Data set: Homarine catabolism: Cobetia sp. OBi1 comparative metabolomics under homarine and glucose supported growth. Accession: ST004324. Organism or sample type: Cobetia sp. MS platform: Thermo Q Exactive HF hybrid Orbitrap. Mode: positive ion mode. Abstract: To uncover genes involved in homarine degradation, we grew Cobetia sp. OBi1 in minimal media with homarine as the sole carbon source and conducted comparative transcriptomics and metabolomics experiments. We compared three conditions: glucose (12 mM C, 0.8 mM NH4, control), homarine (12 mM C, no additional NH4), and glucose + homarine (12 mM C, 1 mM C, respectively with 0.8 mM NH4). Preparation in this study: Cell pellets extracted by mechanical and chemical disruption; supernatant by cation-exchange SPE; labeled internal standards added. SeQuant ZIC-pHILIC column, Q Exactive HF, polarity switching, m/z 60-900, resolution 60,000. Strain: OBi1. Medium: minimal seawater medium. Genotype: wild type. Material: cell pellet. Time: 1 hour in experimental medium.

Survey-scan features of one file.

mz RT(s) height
199.049 104 1.2e4
169.122 104 1.2e4
109.065 104 1.1e4
256.155 104 1.1e4
365.301 104 1.0e4
169.086 104 1.0e4
105.034 104 9.7e3
78.956 104 8.2e3
208.191 104 7.7e3
245.186 105 1.3e4
121.101 105 1.1e4
171.102 105 1.1e4
242.175 105 8.8e3
125.096 105 8.2e3
251.185 106 5.2e4
322.186 106 3.6e4
149.060 106 2.3e4
564.359 106 1.5e4
220.133 106 1.4e4
294.155 106 1.3e4
211.097 106 1.1e4
352.233 106 9.6e3
244.155 106 8.5e3
520.333 107 2.4e4
208.170 107 1.8e4
208.155 107 1.4e4
164.107 107 1.3e4
227.164 107 1.2e4
235.081 107 1.2e4
181.159 107 1.1e4
209.154 107 1.1e4
334.223 107 1.1e4
191.128 107 1.1e4
136.112 107 9.5e3
139.075 107 8.6e3
608.385 107 7.9e3
245.175 107 7.9e3
302.244 108 6.6e4
198.185 108 5.7e4
476.307 108 4.2e4
260.186 108 3.1e4
266.173 108 2.7e4
149.117 108 1.6e4
364.233 108 1.3e4
155.107 108 1.2e4
331.259 108 1.2e4
305.244 108 1.2e4
276.181 108 1.1e4
237.170 108 9.9e3
130.123 108 8.6e3
120.081 109 2.4e4
180.175 109 2.3e4
73.065 109 1.4e4
163.148 109 1.3e4
390.285 109 9.6e3
137.096 109 8.8e3
180.102 110 3.6e4
183.102 110 1.9e4
587.323 110 1.4e4
174.149 110 1.3e4
216.196 110 1.2e4
432.281 111 6.4e4
188.958 111 3.1e4
190.957 111 2.9e4
123.117 111 1.4e4
124.112 111 1.1e4
232.154 111 9.5e3
162.091 111 8.9e3
164.074 112 2.3e4
187.079 112 1.2e4
238.201 113 2.9e4
117.091 113 1.2e4
123.100 113 8.5e3
210.170 114 5.5e4
383.102 114 3.5e4
157.170 114 3.3e4
152.128 114 2.8e4
123.081 114 2.2e4
156.138 114 1.9e4
231.171 114 1.7e4
223.154 114 1.3e4
407.092 114 1.1e4
212.165 115 7.9e4
230.175 115 7.5e4
275.233 115 5.2e4
385.110 115 5.1e4
165.112 115 3.3e4
182.139 115 2.4e4
218.175 115 1.5e4
347.243 115 1.2e4
291.272 115 1.1e4
681.484 115 1.0e4
199.144 115 8.2e3
96.056 116 5.0e4
120.056 116 3.3e4
144.081 116 2.8e4
85.051 116 2.7e4
134.097 116 2.0e4
327.201 116 1.9e4
148.112 116 1.9e4
184.170 116 1.8e4
158.097 116 1.7e4
150.128 116 1.5e4
140.143 116 1.4e4
233.112 116 1.4e4
97.051 116 1.3e4
150.091 116 1.2e4
126.128 116 1.2e4
134.090 116 1.2e4
288.944 116 1.0e4
156.081 116 9.9e3
663.454 116 8.7e3
371.327 116 8.0e3
105.070 117 1.4e4
202.086 117 1.2e4
126.078 117 8.4e3
276.217 117 7.7e3
212.075 118 2.4e4
219.113 118 1.8e4
283.175 119 5.1e4
246.170 119 2.1e4
106.066 119 2.1e4
450.270 119 2.1e4
196.154 119 1.8e4
130.065 119 1.5e4
478.301 119 1.4e4
262.238 119 1.4e4
318.028 119 1.2e4
224.186 119 1.0e4
168.102 119 1.0e4
164.136 119 9.3e3
154.123 119 9.3e3
245.096 119 8.8e3
218.139 119 7.7e3
192.160 121 4.4e4
179.128 121 2.3e4
163.123 121 1.3e4
137.059 121 9.7e3
482.405 121 9.5e3
165.091 121 9.3e3
128.071 121 8.3e3
196.097 122 5.4e4
143.107 122 2.3e4
209.139 122 1.3e4
195.081 123 2.4e4
185.117 123 1.1e4
231.251 123 9.8e3
183.149 123 9.2e3
455.225 123 8.3e3
244.155 123 7.6e3
248.186 124 2.0e4
240.232 124 1.0e4
186.185 124 9.8e3
217.155 124 8.8e3
117.066 124 8.7e3
453.344 126 1.3e4
274.165 126 9.6e3
108.058 127 1.0e4
198.149 128 6.2e4
216.160 128 5.0e4
261.217 128 4.0e4
343.296 128 3.0e4
170.154 128 1.2e4
475.297 128 8.7e3
117.103 129 2.4e4
237.123 129 2.2e4
107.967 129 1.5e4
296.141 129 1.4e4
220.170 129 1.1e4
306.181 129 1.1e4
400.888 129 1.1e4
294.952 129 1.0e4
384.359 129 1.0e4
360.181 129 9.8e3
279.019 129 8.9e3
117.139 129 8.9e3
218.212 129 8.5e3
384.403 129 8.4e3
144.927 129 8.3e3
208.181 129 8.1e3
364.233 129 7.7e3
152.128 129 7.6e3
240.181 130 5.4e4
177.112 130 1.7e4
273.090 130 1.4e4
148.061 130 1.3e4
182.118 130 1.0e4
362.217 130 8.8e3
394.353 130 8.7e3
336.326 130 8.5e3
78.956 130 7.8e3
362.254 131 3.0e4
339.178 131 1.2e4
139.095 131 1.0e4
312.041 131 9.4e3
436.254 132 9.6e3
141.066 133 3.0e4
95.086 133 2.3e4
334.223 133 2.1e4
237.946 133 1.8e4
385.318 133 1.5e4
312.229 133 1.2e4
232.155 134 4.2e4
261.121 134 3.8e4
400.992 134 3.7e4
253.191 134 2.8e4
409.165 134 2.6e4
204.123 134 2.4e4
142.086 134 2.0e4
322.848 134 1.5e4
463.230 134 1.2e4
147.055 135 5.5e4
229.155 135 5.0e4
254.150 135 3.6e4
308.207 135 3.5e4
285.201 135 3.4e4
245.139 135 2.9e4
285.131 135 2.6e4
315.158 135 2.6e4
256.166 135 2.0e4
300.192 135 1.8e4
363.075 135 1.7e4
181.026 135 1.6e4
274.176 135 1.4e4
297.192 135 1.4e4
316.285 135 1.1e4
159.059 135 1.1e4
187.097 135 1.1e4
141.091 135 1.0e4
263.139 135 9.4e3
464.235 135 8.5e3
151.075 135 8.4e3
134.081 136 6.1e4
280.176 136 6.0e4
267.145 136 4.5e4
124.076 136 4.4e4
184.133 136 3.6e4
116.071 136 3.2e4
287.136 136 2.8e4
233.150 136 2.7e4
227.139 136 2.5e4
187.144 136 2.0e4
620.365 136 1.6e4
271.159 136 1.5e4
211.144 136 1.1e4
245.150 136 1.0e4
360.249 137 8.2e4
215.139 137 8.1e4
152.071 137 7.5e4
247.167 137 7.0e4
142.123 137 7.0e4
166.086 137 6.1e4
301.121 137 5.9e4
231.134 137 5.8e4
89.060 137 5.1e4
90.055 137 4.2e4
328.164 137 4.0e4
133.086 137 3.5e4
286.176 137 3.4e4
189.124 137 3.0e4
203.139 137 2.9e4
217.107 137 2.9e4
210.113 137 2.7e4
134.090 137 2.6e4
218.139 137 2.5e4
123.081 137 2.4e4
193.103 137 2.3e4
313.177 137 2.3e4
358.236 137 2.3e4
200.128 137 2.2e4
259.075 137 2.2e4
228.123 137 2.0e4
128.107 137 1.9e4
107.086 137 1.8e4
125.096 137 1.7e4
699.325 137 1.7e4
107.071 137 1.6e4
152.107 137 1.6e4
198.113 137 1.5e4
211.108 137 1.5e4
111.081 137 1.4e4
172.097 137 1.4e4
306.191 137 1.4e4
144.102 137 1.2e4
216.123 137 1.1e4
186.113 137 1.0e4
244.155 137 7.8e3
670.372 138 6.9e4
103.087 138 6.1e4
89.071 138 5.3e4
102.067 138 4.6e4
127.087 138 4.4e4
257.104 138 2.1e4
258.279 138 1.6e4
330.264 138 1.6e4
197.129 138 1.5e4
100.040 138 1.3e4
160.097 138 1.2e4
125.082 139 6.7e4
117.066 139 5.6e4
128.082 139 5.3e4
126.066 139 5.3e4
647.296 139 4.7e4
84.056 139 3.9e4
145.097 139 3.8e4
114.067 139 3.7e4
115.087 139 3.7e4
166.098 139 3.5e4
109.076 139 3.4e4
181.109 139 3.4e4
126.103 139 3.2e4
143.082 139 2.8e4
139.087 139 2.7e4
123.041 139 2.7e4
219.098 139 2.7e4
100.051 139 2.6e4
154.086 139 2.3e4
207.124 139 2.3e4
676.249 139 2.2e4
277.086 139 2.2e4
176.093 139 1.8e4
234.134 139 1.8e4
157.097 139 1.6e4
94.046 139 1.6e4
137.071 139 1.5e4
299.067 139 1.4e4
191.111 139 1.4e4
82.066 139 1.4e4
687.229 139 1.3e4
139.018 139 1.3e4
127.073 140 8.5e4
230.248 140 6.9e4
164.067 140 2.8e4
329.280 140 2.6e4
315.301 140 2.5e4
185.128 140 1.2e4
251.223 140 1.1e4
445.165 141 1.1e4
126.075 142 9.1e3
67.042 142 8.8e3
128.954 143 4.1e4
105.954 143 1.9e4
326.844 143 1.6e4
444.867 143 1.3e4
231.251 143 1.2e4
372.961 143 8.4e3
256.059 143 8.1e3
411.989 144 8.8e4
162.009 144 8.2e4
130.967 144 2.8e4
145.979 144 1.9e4
123.081 144 1.8e4
219.899 144 1.8e4
147.080 144 1.6e4
189.020 144 1.5e4
194.887 144 1.4e4
429.016 144 1.2e4
117.139 144 8.9e3
319.055 144 8.8e3
120.091 144 8.6e3
123.117 144 8.6e3
552.871 144 8.4e3
92.071 144 8.1e3
130.123 144 8.1e3
250.941 145 4.4e4
413.988 145 3.6e4
322.848 145 2.1e4
236.073 145 1.5e4
399.972 145 1.2e4
152.948 145 1.1e4
89.073 145 7.9e3
332.186 145 7.6e3
252.940 146 4.3e4
324.846 146 3.7e4
192.889 146 1.6e4
221.898 146 1.5e4
239.944 146 1.5e4
202.217 146 1.4e4
170.970 146 9.6e3
176.024 146 8.1e3
103.956 147 3.9e4
384.978 147 3.7e4
442.869 147 1.8e4
171.138 147 7.7e3
193.095 148 1.8e4
108.058 148 1.1e4
90.111 148 1.0e4
428.276 148 1.0e4
245.096 148 9.8e3
254.938 148 7.9e3
304.175 148 7.8e3
164.007 149 3.6e4
397.974 149 2.6e4
386.977 149 1.7e4
120.066 149 1.5e4
400.888 149 1.5e4
212.033 149 9.6e3
174.185 149 9.1e3
101.060 149 8.9e3
147.977 149 8.6e3
